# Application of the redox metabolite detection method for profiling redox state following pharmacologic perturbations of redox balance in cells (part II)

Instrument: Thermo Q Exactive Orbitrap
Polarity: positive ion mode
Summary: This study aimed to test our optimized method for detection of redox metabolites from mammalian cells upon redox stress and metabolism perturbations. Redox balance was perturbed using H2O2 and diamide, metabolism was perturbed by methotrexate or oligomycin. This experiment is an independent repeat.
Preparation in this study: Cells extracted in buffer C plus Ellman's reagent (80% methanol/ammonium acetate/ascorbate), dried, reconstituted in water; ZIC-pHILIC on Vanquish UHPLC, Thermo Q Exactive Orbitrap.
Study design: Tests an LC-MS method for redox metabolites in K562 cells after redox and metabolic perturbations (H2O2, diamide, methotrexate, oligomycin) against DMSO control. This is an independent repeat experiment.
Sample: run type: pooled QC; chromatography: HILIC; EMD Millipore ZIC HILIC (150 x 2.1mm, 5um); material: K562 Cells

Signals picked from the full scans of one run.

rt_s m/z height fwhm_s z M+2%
1126 508.826 4.5e4 9 - -
1126 162.953 3.8e4 11 - -
1126 478.837 3.4e4 9 - -
1128 531.815 7.0e4 13 - -
1128 652.756 5.7e4 11 - -
1128 584.798 5.1e4 11 - -
1128 551.812 5.0e4 11 - -
1128 590.807 5.0e4 9 - -
1128 524.835 4.0e4 9 - -
1130 128.949 6.7e4 9 - -
1130 647.778 4.5e4 9 - -
1130 498.830 4.0e4 11 - -
1130 183.101 3.9e4 9 - -
1133 941.717 3.7e4 11 - -
1135 128.947 2.6e5 9 - -
1135 582.272 2.5e5 43 1 -
1137 769.809 8.4e4 37 - -
1137 689.771 7.4e4 15 - -
1137 235.080 6.7e4 35 - -
1137 207.159 3.8e4 9 - -
1139 813.774 1.9e5 37 - -
1139 128.992 1.8e5 13 - -
1139 919.737 8.1e4 26 - -
1139 959.755 7.7e4 22 - -
1139 700.764 7.3e4 37 - -
1139 948.763 7.1e4 11 - -
1139 393.082 4.7e4 15 - -
1141 212.935 2.8e5 19 - -
1141 707.809 2.3e5 35 - -
1141 656.801 2.2e5 28 - -
1141 634.818 2.1e5 35 - -
1141 601.846 1.9e5 17 - -
1141 665.819 1.8e5 39 - -
1141 718.801 1.7e5 35 - -
1141 729.792 1.6e5 37 - -
1141 740.783 1.6e5 26 - -
1141 296.050 1.4e5 26 - -
1141 864.783 1.3e5 32 - -
1141 413.859 1.3e5 22 - -
1141 751.773 1.3e5 35 - -
1141 477.845 1.2e5 22 - -
1141 910.720 1.1e5 19 - -
1141 509.849 1.1e5 15 - -
1141 360.877 1.0e5 19 - -
1141 888.738 9.8e4 24 - -
1141 128.969 8.2e4 19 - -
1141 171.099 7.5e4 24 - -
1141 559.855 7.0e4 22 - -
1141 887.264 4.8e4 9 - -
1141 193.094 4.7e4 11 - -
1143 380.899 4.0e5 19 - -
1143 782.773 3.9e5 28 - -
1143 764.736 3.8e5 32 - -
1143 354.894 3.5e5 19 - -
1143 906.774 2.7e5 19 - -
1143 128.960 2.7e5 19 - -
1143 625.785 2.3e5 30 - -
1143 561.828 2.3e5 28 - -
1143 855.764 2.3e5 13 - -
1143 928.756 1.8e5 28 - -
1143 398.884 1.7e5 19 - -
1143 358.917 1.5e5 19 - -
1143 128.961 1.4e5 22 - -
1143 875.774 1.4e5 32 - -
1143 848.718 1.3e5 30 - -
1143 252.025 1.2e5 24 - -
1143 950.737 1.2e5 32 - -
1143 793.764 1.1e5 37 - -
1143 128.944 1.1e5 9 - -
1143 694.845 8.6e4 17 - -
1143 425.286 6.8e4 28 - -
1146 316.187 4.3e5 30 1 -
1146 804.756 4.2e5 26 1 -
1146 632.846 3.9e5 19 - -
1146 420.866 3.6e5 22 - -
1146 548.864 3.5e5 19 - -
1146 826.737 3.4e5 35 - -
1146 541.819 3.3e5 37 - -
1146 738.810 3.2e5 24 - -
1146 760.791 2.8e5 28 - -
1146 844.773 2.8e5 28 - -
1146 822.791 2.7e5 24 - -
1146 742.756 2.6e5 28 - -
1146 716.828 2.6e5 19 - -
1146 581.837 2.4e5 37 - -
1146 393.863 2.2e5 17 - -
1146 605.791 2.2e5 37 - -
1146 519.838 2.1e5 28 - -
1146 687.800 2.1e5 37 - -
1146 791.791 2.0e5 26 - -
1146 749.800 1.9e5 26 - -
1146 603.819 1.8e5 35 - -
1146 623.827 1.8e5 32 - -
1146 771.782 1.8e5 35 - -
1146 667.792 1.8e5 35 - -
1146 550.837 1.8e5 35 - -
1146 612.836 1.6e5 37 - -
1146 497.855 1.6e5 19 - -
1146 696.819 1.6e5 37 - -
1146 645.810 1.5e5 37 - -
1146 780.800 1.5e5 30 - -
1146 954.682 1.5e5 35 - -
1146 157.083 1.5e5 22 - -
1146 917.765 1.4e5 15 - -
1146 727.819 1.4e5 28 - -
1146 528.855 1.3e5 22 - -
1146 795.737 1.2e5 17 - -
1146 870.701 1.2e5 32 - -
1146 835.756 1.2e5 28 - -
1146 685.828 1.2e5 32 - -
1146 815.746 1.2e5 35 - -
1146 837.727 1.1e5 32 - -
1146 897.755 1.1e5 32 - -
1146 884.791 1.0e5 22 - -
1146 908.746 1.0e5 13 - -
1146 590.855 9.2e4 9 - -
1146 784.743 8.4e4 26 - -
1146 968.772 7.5e4 17 - -
1146 610.863 7.0e4 15 - -
1146 846.745 6.6e4 22 - -
1146 822.740 6.3e4 28 - -
1146 731.762 6.2e4 15 - -
1146 806.728 5.6e4 9 - -
1146 138.102 4.6e4 9 - -
1146 136.076 4.6e4 72 - -
1148 526.882 4.8e5 19 - -
1148 698.764 3.1e5 28 - -
1148 833.783 2.4e5 24 - -
1148 435.854 2.2e5 24 - -
1148 466.840 2.2e5 24 - -
1148 583.809 1.9e5 35 - -
1148 539.846 1.9e5 35 - -
1148 711.754 1.8e5 35 - -
1148 594.800 1.8e5 37 - -
1148 802.782 1.5e5 37 - -
1148 866.757 1.5e5 22 - -
1148 824.765 1.4e5 30 - -
1148 466.856 1.4e5 19 - -
1148 643.837 1.4e5 32 - -
1148 800.809 1.4e5 22 - -
1148 256.058 1.4e5 26 - -
1148 119.085 1.3e5 54 - -
1148 413.872 1.3e5 11 - -
1148 886.763 1.2e5 37 - -
1148 762.764 1.2e5 35 - -
1148 932.701 1.1e5 32 - -
1148 261.120 9.6e4 41 - -
1148 877.745 8.6e4 37 - -
1148 140.068 8.1e4 15 - -
1148 811.801 7.8e4 37 - -
1148 217.104 7.7e4 35 - -
1148 853.790 7.3e4 19 - -
1148 655.830 5.6e4 17 - -
1148 817.718 5.6e4 20 - -
1148 90.091 5.3e4 19 - -
1148 136.950 5.3e4 30 - -
1148 173.078 5.1e4 15 - -
1148 371.881 4.9e4 9 - -
1148 206.943 4.7e4 15 - -
1148 177.148 4.5e4 37 - -
1150 166.975 2.9e5 28 - -
1150 499.827 2.1e5 37 - -
1150 128.993 1.6e5 13 - -
1150 709.782 1.3e5 37 - -
1150 84.081 6.7e4 26 - -
1150 128.963 6.0e4 15 - -
1150 263.146 5.8e4 52 - -
1152 678.768 1.3e5 13 - -
1152 455.864 8.6e4 19 - -
1152 447.346 7.1e4 20 - -
1152 236.072 6.4e4 30 - -
1152 941.718 5.7e4 13 - -
1152 219.195 4.0e4 15 - -
1154 685.280 1.2e5 24 - -
1154 128.915 9.0e4 11 - -
1154 729.244 6.2e4 17 - -
1156 177.054 4.0e4 9 - -
1159 859.709 6.0e4 13 - -
1159 753.744 4.2e4 15 - -
1163 531.815 7.5e4 13 - -
1163 590.806 5.1e4 17 - -
1165 464.843 9.5e4 15 - -
1165 484.843 8.4e4 15 - -
1165 676.770 6.1e4 13 - -
1165 551.812 6.0e4 20 - -
1165 157.122 4.7e4 41 - -
1165 637.777 3.8e4 9 - -
1165 550.814 3.7e4 9 - -
1165 550.216 3.6e4 20 - -
1167 498.829 9.0e4 11 - -
1167 374.856 8.8e4 20 - -
1167 444.851 8.2e4 17 - -
1167 570.808 7.7e4 11 - -
1167 546.792 7.1e4 17 - -
1167 166.107 5.6e4 35 - -
1167 146.171 5.2e4 9 - -
1167 332.868 5.1e4 20 - -
1167 586.784 5.0e4 13 - -
1167 418.870 4.7e4 13 - -
1167 524.835 4.5e4 11 - -
